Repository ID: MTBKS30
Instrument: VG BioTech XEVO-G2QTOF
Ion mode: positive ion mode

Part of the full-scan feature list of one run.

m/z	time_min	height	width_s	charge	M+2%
565.214	4.20	7.6e2	4	-	-
344.148	4.20	1.3e3	2	1	-
588.262	4.20	6.9e2	1	1	-
621.365	4.20	6.9e2	1	-	-
624.279	4.20	5.5e2	2	-	-
441.293	4.21	8.5e2	2	-	-
621.352	4.21	1.1e3	3	-	-
205.089	4.21	6.2e2	1	-	-
459.302	4.21	1.4e3	1	-	-
507.205	4.21	9.5e2	4	-	-
563.195	4.21	8.0e2	2	1	30
451.119	4.22	1.6e3	2	-	-
625.161	4.22	6.9e2	1	-	-
317.071	4.22	6.7e2	1	-	-
237.185	4.22	6.6e2	1	-	-
317.060	4.23	1.1e3	1	1	-
462.144	4.23	7.0e2	1	1	-
219.174	4.23	1.5e3	3	-	-
625.177	4.23	1.8e3	2	1	-
609.294	4.23	9.5e2	2	-	-
317.066	4.23	9.2e2	2	1	-
127.039	4.23	8.3e2	3	-	-
436.167	4.24	8.9e2	2	-	-
462.135	4.24	6.6e2	1	1	-
295.102	4.24	2.0e3	2	1	-
259.081	4.24	1.1e3	2	-	-
163.059	4.24	1.1e3	3	-	-
265.161	4.24	6.5e2	1	-	-
145.049	4.24	1.2e3	3	-	-
241.071	4.25	6.6e2	2	-	-
622.266	4.25	6.5e2	1	1	-
218.080	4.25	6.4e2	1	-	-
85.028	4.25	5.5e2	1	-	-
441.305	4.25	7.5e2	0	-	-
127.036	4.25	7.2e2	1	-	-
265.164	4.25	6.8e2	1	-	-
654.245	4.25	6.4e2	1	-	-
97.028	4.25	6.3e2	2	-	-
590.276	4.25	1.5e3	2	1	-
436.162	4.25	6.2e2	1	-	-
1006.505	4.26	9.6e2	2	1	-
459.294	4.26	6.4e2	1	-	-
1004.484	4.26	6.1e2	2	1	106
442.273	4.26	9.5e2	1	-	-
441.300	4.26	1.0e3	2	-	-
603.347	4.26	6.5e2	3	-	-
609.293	4.27	1.4e3	3	-	-
654.256	4.27	9.3e2	2	1	-
603.356	4.27	7.2e2	2	-	-
622.270	4.27	6.6e2	1	-	-
625.171	4.27	6.4e2	2	-	-
463.329	4.27	5.8e2	2	-	-
167.070	4.28	1.3e3	4	-	-
197.117	4.28	5.6e2	2	-	-
185.081	4.28	2.0e3	3	-	-
584.218	4.28	8.9e2	2	-	-
236.143	4.29	1.3e3	3	-	-
139.075	4.29	1.8e3	3	1	-
590.273	4.29	7.0e2	1	-	-
563.195	4.29	9.8e2	1	-	-
371.206	4.30	1.1e3	2	-	-
314.138	4.30	1.2e3	3	-	-
439.280	4.30	6.7e2	2	-	-
421.277	4.30	6.2e2	1	-	-
611.308	4.30	1.0e3	0	-	-
583.321	4.30	7.3e2	2	-	-
201.163	4.30	9.5e2	3	1	-
485.252	4.30	7.2e2	2	-	-
528.223	4.30	6.4e2	2	1	-
457.291	4.31	1.4e3	2	-	-
254.154	4.31	1.6e3	3	-	-
601.335	4.31	1.5e3	3	1	-
421.272	4.31	8.8e2	3	-	-
237.182	4.31	5.8e2	1	-	-
163.038	4.31	5.4e2	3	-	-
253.180	4.31	1.1e3	2	-	-
611.316	4.31	7.5e2	2	-	-
781.385	4.31	5.6e2	1	-	-
621.353	4.32	6.5e2	1	-	-
781.409	4.32	6.2e2	1	-	-
607.281	4.32	8.3e2	1	-	-
235.167	4.32	8.2e2	3	-	-
466.187	4.32	7.9e2	3	1	-
526.207	4.32	1.7e3	3	-	-
467.233	4.32	7.4e2	1	-	-
111.020	4.32	7.4e2	2	-	-
621.342	4.32	6.3e2	1	-	-
565.208	4.33	6.2e2	2	-	-
619.331	4.33	7.1e2	1	-	-
585.226	4.33	5.6e2	1	-	-
304.123	4.33	5.5e2	2	-	-
254.155	4.33	1.0e3	1	-	-
621.351	4.33	6.2e2	1	-	-
624.286	4.34	1.1e3	3	1	-
659.378	4.34	6.3e2	1	-	-
377.322	4.34	5.8e2	2	-	-
177.054	4.35	1.4e3	4	-	-
549.211	4.35	5.6e2	1	-	-
254.152	4.35	8.1e2	1	-	-
422.202	4.35	6.7e2	2	-	-
